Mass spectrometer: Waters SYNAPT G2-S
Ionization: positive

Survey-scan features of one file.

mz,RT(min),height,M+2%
977.760,14.27,2.9e2,-
772.617,14.28,5.4e2,-
798.628,14.28,4.8e2,-
944.701,14.28,4.0e2,-
703.541,14.28,3.9e2,-
151.098,14.28,2.9e2,-
751.931,14.28,2.6e2,-
904.536,14.28,2.5e2,-
773.527,14.28,5.5e2,-
774.925,14.28,5.1e2,-
747.923,14.28,4.9e2,-
812.626,14.28,3.8e2,-
815.599,14.28,3.7e2,-
955.690,14.28,3.6e2,-
769.595,14.28,3.3e2,-
799.612,14.28,2.7e2,-
758.908,14.29,5.2e2,-
768.662,14.29,4.4e2,-
393.303,14.29,4.2e2,-
959.734,14.29,3.6e2,-
829.585,14.29,3.6e2,-
946.782,14.29,3.5e2,-
881.683,14.29,3.2e2,-
763.936,14.29,2.9e2,-
319.223,14.29,2.6e2,-
841.614,14.29,2.6e2,-
629.337,14.29,4.7e2,-
925.719,14.29,4.3e2,-
367.338,14.29,4.1e2,-
819.640,14.29,4.1e2,-
570.456,14.29,3.7e2,-
843.603,14.29,3.6e2,-
957.707,14.29,3.6e2,-
639.495,14.29,3.3e2,-
144.066,14.29,3.3e2,-
664.459,14.29,3.0e2,-
781.595,14.29,2.9e2,-
824.647,14.29,2.4e2,-
825.578,14.29,2.3e2,-
939.672,14.29,4.9e2,-
787.573,14.29,4.8e2,-
940.698,14.29,3.7e2,-
913.571,14.29,3.6e2,-
333.335,14.29,3.5e2,-
167.034,14.29,3.3e2,-
455.340,14.29,3.2e2,-
956.766,14.29,3.2e2,-
971.725,14.29,2.8e2,-
801.554,14.29,2.8e2,-
1158.809,14.29,2.7e2,-
551.504,14.30,4.8e2,-
519.405,14.30,4.6e2,-
817.590,14.30,4.5e2,-
752.637,14.30,4.1e2,-
613.480,14.30,4.0e2,-
956.733,14.30,3.4e2,-
442.303,14.30,3.3e2,-
750.926,14.30,3.2e2,-
886.713,14.30,3.1e2,-
701.537,14.30,3.0e2,-
985.734,14.30,3.0e2,-
859.588,14.30,2.9e2,-
871.733,14.30,2.8e2,-
355.287,14.30,2.7e2,-
854.656,14.30,2.5e2,-
124.088,14.30,5.4e2,-
338.339,14.30,5.1e2,-
772.606,14.30,4.0e2,-
584.473,14.30,3.9e2,-
804.608,14.30,3.8e2,-
801.591,14.30,3.8e2,-
944.716,14.30,3.5e2,-
762.413,14.30,3.0e2,-
729.562,14.30,2.8e2,-
686.553,14.30,2.7e2,-
883.701,14.31,4.6e2,-
770.407,14.31,3.8e2,-
931.737,14.31,3.8e2,-
840.577,14.31,3.5e2,-
973.683,14.31,3.1e2,-
972.739,14.31,3.0e2,-
816.605,14.31,2.7e2,-
732.439,14.31,2.7e2,-
279.232,14.31,5.0e2,-
817.569,14.31,4.6e2,-
925.683,14.31,4.6e2,-
627.535,14.31,4.3e2,-
748.424,14.31,3.6e2,-
947.717,14.31,3.1e2,-
171.150,14.31,3.0e2,-
533.421,14.31,2.9e2,-
465.357,14.31,2.9e2,-
641.625,14.31,2.7e2,-
814.595,14.31,2.7e2,-
361.368,14.31,2.5e2,-
702.532,14.34,3.5e2,-
762.434,14.34,3.0e2,-
556.442,14.34,2.6e2,-
955.710,14.35,4.0e2,-
383.310,14.35,3.0e2,-
945.778,14.35,5.3e2,-
819.653,14.35,5.0e2,-
744.944,14.35,4.9e2,-
482.406,14.35,3.9e2,-
788.585,14.35,3.4e2,-
889.603,14.35,2.7e2,-
290.088,14.36,5.1e2,-
540.448,14.36,4.9e2,-
967.710,14.36,4.8e2,-
614.485,14.36,4.0e2,-
764.642,14.36,3.8e2,-
889.561,14.36,3.6e2,-
773.536,14.36,3.6e2,-
901.705,14.36,3.4e2,-
819.636,14.36,3.3e2,-
936.726,14.36,2.8e2,-
576.505,14.36,2.8e2,-
441.321,14.36,2.5e2,-
942.713,14.36,5.0e2,-
930.717,14.36,3.6e2,-
959.696,14.36,3.5e2,-
971.676,14.36,3.3e2,-
855.613,14.36,2.9e2,-
837.633,14.36,2.9e2,-
981.691,14.36,2.9e2,-
722.513,14.36,2.8e2,-
978.757,14.36,2.5e2,-
186.077,14.36,2.5e2,-
951.729,14.37,4.3e2,-
631.492,14.37,3.8e2,-
604.535,14.37,3.5e2,-
666.640,14.37,3.0e2,-
931.738,14.37,3.0e2,-
907.696,14.37,2.6e2,-
370.354,14.37,2.5e2,-
773.619,14.37,2.4e2,-
917.691,14.37,2.4e2,-
575.497,14.37,4.0e2,-
784.574,14.37,4.0e2,-
923.695,14.37,3.9e2,-
788.615,14.37,3.8e2,-
783.566,14.37,3.5e2,-
716.546,14.37,3.2e2,-
993.736,14.37,3.0e2,-
828.603,14.37,2.4e2,-
505.391,14.37,3.2e2,-
841.624,14.37,3.2e2,-
936.742,14.37,2.8e2,-
949.713,14.37,2.8e2,-
281.246,14.37,2.7e2,-
617.506,14.37,2.7e2,-
496.418,14.37,2.4e2,-
762.419,14.38,4.7e2,-
813.605,14.38,4.2e2,-
760.578,14.38,4.0e2,-
769.593,14.38,3.9e2,-
277.217,14.38,3.5e2,-
930.704,14.38,3.2e2,-
973.701,14.38,3.2e2,-
204.087,14.38,3.1e2,-
842.585,14.38,3.1e2,-
687.560,14.38,2.9e2,-
795.613,14.38,2.7e2,-
926.691,14.39,5.0e2,-
817.595,14.39,3.4e2,-
304.301,14.39,2.6e2,-
748.422,14.39,2.3e2,-
997.683,14.39,2.8e2,-
970.723,14.39,2.7e2,-
987.693,14.39,2.6e2,-
628.500,14.40,4.8e2,-
928.695,14.40,4.1e2,-
967.725,14.40,3.2e2,-
443.335,14.40,3.2e2,-
341.095,14.40,3.0e2,-
903.729,14.40,2.4e2,-
955.733,14.40,5.5e2,-
329.251,14.40,4.0e2,-
975.711,14.40,3.8e2,-
716.550,14.40,3.7e2,-
853.596,14.40,2.9e2,-
901.690,14.40,4.5e2,-
930.725,14.40,4.1e2,-
717.563,14.40,4.0e2,-
505.388,14.40,3.9e2,-
827.641,14.40,3.3e2,-
787.606,14.41,5.5e2,-
393.308,14.41,5.4e2,-
843.600,14.41,3.9e2,-
491.373,14.41,3.0e2,-
785.570,14.41,3.0e2,-
570.458,14.41,2.9e2,-
993.719,14.41,2.4e2,-
953.673,14.41,2.3e2,-
282.280,14.41,5.6e2,-
771.599,14.41,3.9e2,-
943.722,14.41,3.5e2,-
841.582,14.41,3.2e2,-
162.063,14.41,3.2e2,-
591.498,14.41,3.1e2,-
